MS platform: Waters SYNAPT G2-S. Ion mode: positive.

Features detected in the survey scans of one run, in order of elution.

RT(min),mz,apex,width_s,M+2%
0.21,204.950,4.9e2,6,-
0.46,189.047,6.6e3,4,-
0.46,143.042,4.9e3,7,-
0.46,144.992,4.7e3,6,-
0.46,126.973,4.1e3,3,-
0.46,125.986,1.5e3,3,-
0.48,291.155,2.5e3,4,-
0.48,273.145,2.1e3,4,-
0.49,189.160,2.6e3,4,-
0.49,347.121,1.7e3,4,-
0.51,169.986,2.1e3,3,-
0.53,203.053,3.9e3,4,-
0.53,219.048,8.0e2,5,-
0.55,225.123,7.2e3,6,-
0.55,689.209,3.3e3,4,-
0.55,260.054,9.7e2,6,-
0.57,132.066,7.9e3,4,-
0.57,527.157,7.9e3,5,-
0.57,110.071,7.3e3,4,-
0.57,543.131,7.2e3,5,-
0.57,277.090,5.9e3,5,-
0.57,141.066,5.0e3,6,-
0.57,171.077,5.0e3,5,-
0.57,152.082,4.9e3,4,-
0.57,453.125,4.4e3,5,-
0.57,156.077,4.0e3,4,-
0.57,174.113,2.8e3,5,-
0.57,125.071,2.7e3,5,-
0.57,102.055,2.4e3,5,-
0.57,293.063,2.3e3,5,-
0.57,244.080,2.3e3,5,-
0.57,147.112,1.6e3,5,-
0.57,358.114,1.4e3,11,-
0.57,351.069,1.4e3,5,-
0.57,335.095,1.4e3,5,-
0.57,176.128,1.2e3,5,-
0.57,159.076,1.0e3,5,-
0.57,174.076,8.8e2,6,-
0.57,422.106,7.6e2,5,-
0.57,341.070,6.3e2,6,-
